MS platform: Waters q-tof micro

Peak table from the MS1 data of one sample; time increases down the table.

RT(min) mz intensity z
6.09 891.654 3.1e3 1
6.09 848.687 2.7e3 1
6.09 855.698 2.4e3 -
6.09 840.664 2.1e3 -
6.09 860.740 1.6e3 -
6.09 326.377 1.6e3 -
6.09 841.702 1.5e3 -
6.09 616.605 7.6e3 1
6.09 672.571 4.6e3 1
6.09 998.757 1.4e3 1
6.09 692.665 5.1e3 1
6.09 634.614 3.9e3 1
6.09 850.653 3.4e3 -
6.09 835.646 1.9e3 -
6.09 184.073 1.7e3 -
6.09 792.563 1.5e3 -
6.09 972.740 1.4e3 -
6.10 894.695 4.0e3 1
6.10 838.561 2.6e3 -
6.10 895.688 2.3e3 -
6.10 695.531 1.8e3 -
6.10 836.541 1.5e3 1
6.10 736.535 1.4e3 -
6.10 837.679 1.4e3 1
6.10 834.675 9.8e3 -
6.10 829.691 9.1e3 1
6.10 650.641 4.8e3 -
6.10 799.637 2.9e3 -
6.10 642.616 1.6e3 -
6.10 844.654 3.0e3 1
6.10 640.624 1.4e3 1
6.11 798.635 6.0e3 1
6.11 647.722 5.5e3 -
6.11 830.682 4.3e3 1
6.11 647.868 2.3e3 -
6.11 647.690 1.9e3 -
6.11 761.602 1.6e3 -
6.11 721.509 3.9e3 1
6.11 826.646 3.7e3 -
6.11 784.624 3.6e3 1
6.11 791.564 3.1e3 -
6.11 695.539 1.6e3 1
6.11 814.612 3.5e3 1
6.12 648.626 1.0e4 1
6.12 687.585 1.7e3 -
6.12 760.591 3.7e3 1
6.13 808.625 9.8e3 1
6.13 706.682 3.0e3 1
6.13 838.631 1.8e3 -
6.13 670.612 5.7e3 1
6.13 686.583 4.1e3 -
6.13 786.683 3.7e3 1
6.13 890.712 1.6e3 -
6.14 808.660 3.2e3 1
6.14 621.511 1.7e3 -
6.14 590.581 1.4e3 -
6.14 786.675 3.7e3 1
6.14 564.545 2.7e3 -
6.14 758.607 9.2e3 1
6.14 710.385 3.8e3 -
6.14 629.547 1.6e3 -
6.15 750.408 8.3e3 -
6.15 620.513 4.2e3 -
6.15 582.555 2.9e3 -
6.15 634.619 1.7e3 -
6.15 563.540 8.9e3 1
6.15 777.419 1.5e3 -
6.15 946.728 5.5e3 1
6.15 656.597 4.1e3 -
6.15 634.610 1.4e3 1
6.15 754.420 1.4e3 -
6.16 581.551 7.5e3 -
6.16 751.411 4.0e3 -
6.16 1048.769 2.3e3 1
6.16 809.617 1.5e3 -
6.16 855.705 1.4e3 -
6.16 711.381 4.7e3 1
6.16 594.492 2.1e3 -
6.16 617.606 1.4e3 -
6.16 709.381 9.0e3 -
6.16 788.616 3.6e3 1
6.16 635.496 1.9e3 -
6.16 1159.060 1.5e3 1
6.16 622.607 1.4e3 -
6.17 752.408 4.6e3 1
6.17 878.664 1.8e3 -
6.17 780.600 1.6e3 -
6.17 555.535 8.8e3 1
6.17 593.492 5.1e3 -
6.17 754.430 1.6e3 -
6.17 1132.046 2.7e3 1
6.17 942.694 1.8e3 -
6.17 1158.072 1.5e3 -
6.18 732.592 4.2e3 1
6.18 877.650 1.9e3 -
6.19 671.559 9.2e3 1
6.19 367.322 5.0e3 1
6.19 721.505 2.4e3 -
6.19 631.568 1.7e3 1
6.19 821.688 1.6e3 -
6.19 810.628 1.4e3 -
6.19 830.707 4.8e3 1
6.19 647.549 3.6e3 -
6.19 668.618 3.4e3 -
6.19 1200.064 1.5e3 -
6.19 709.512 1.5e3 1
6.19 605.550 8.2e3 -
6.19 687.532 6.2e3 1
6.19 666.604 5.8e3 1
6.19 876.648 4.4e3 -
6.19 853.672 1.7e3 -
6.19 776.659 1.6e3 -
6.20 866.663 1.0e4 1
6.20 836.642 2.2e3 -
6.20 902.731 1.8e3 -
6.20 780.672 4.4e3 -
6.20 928.753 1.8e3 -
6.20 882.638 1.6e3 -
6.20 798.678 7.2e3 1
6.20 821.667 5.7e3 -
6.20 960.666 1.9e3 1
6.20 654.615 1.9e3 -
6.21 798.684 7.8e3 1
6.21 632.637 4.5e3 1
6.21 339.291 6.4e3 1
6.21 760.611 5.3e3 1
6.21 606.554 4.1e3 1
6.21 816.686 3.1e3 -
6.21 918.693 3.1e3 1
6.21 934.650 1.6e3 -
6.21 736.541 1.4e3 -
6.21 918.704 3.2e3 -
6.21 623.561 3.0e3 -
6.21 878.692 2.3e3 -
6.21 597.546 2.1e3 1
6.21 827.701 1.9e3 -
6.21 781.670 1.5e3 -
6.23 916.675 1.8e3 1
6.23 773.277 2.6e3 -
6.23 774.276 2.1e3 1
6.23 658.607 1.5e3 -
6.23 836.680 1.4e3 -
6.24 863.700 6.5e3 1
6.24 1074.793 3.3e3 1
6.24 772.278 3.2e3 -
6.24 837.674 3.0e3 -
6.24 734.602 2.0e3 1
6.24 859.648 1.4e3 -
6.24 825.675 1.5e3 -
6.24 877.722 7.3e3 -
6.24 666.612 2.1e3 1
6.24 825.690 1.4e3 -
6.25 858.626 6.8e3 -
6.25 803.701 6.2e3 1
6.25 636.629 2.8e3 1
6.25 974.753 6.6e3 1
6.25 837.630 1.7e3 2
6.25 878.723 2.6e3 -
6.25 819.349 2.0e3 1
6.25 1044.606 1.4e3 1
6.26 819.196 2.7e3 -
6.26 926.616 2.0e3 -
6.26 819.503 1.9e3 1
6.26 996.741 1.7e3 -
6.26 842.146 1.7e3 -
6.26 666.603 1.4e3 -
6.26 841.148 1.0e4 1
6.26 924.604 3.1e3 -
6.26 864.696 2.1e3 -
6.26 924.613 3.8e3 -
6.26 976.624 3.8e3 1
6.26 656.583 2.4e3 1
6.27 810.633 1.6e3 -
6.27 925.620 4.2e3 1
6.28 854.697 5.6e3 1
6.28 878.708 2.2e3 -
6.28 898.720 1.5e3 -
6.29 1050.786 1.7e3 1
6.29 867.694 2.6e3 -
6.29 923.731 1.6e3 -
6.29 788.621 1.4e3 -
6.30 184.074 4.3e3 -
6.30 879.668 3.0e3 -
6.30 973.655 2.7e3 -
6.30 1024.775 5.1e3 1
6.30 688.589 3.3e3 -
6.30 922.744 2.2e3 -
6.31 790.568 3.6e3 -
6.31 921.654 1.7e3 1
6.31 692.665 5.8e3 1
6.31 427.328 2.3e3 -
6.31 790.671 5.1e3 1
6.31 878.668 5.1e3 -
6.31 721.519 1.7e3 -
6.31 674.638 1.6e3 1
6.32 855.653 2.6e3 -
6.32 656.641 2.0e3 -
6.32 850.636 2.6e3 1
6.32 842.700 2.0e3 -
6.33 904.703 2.0e3 -
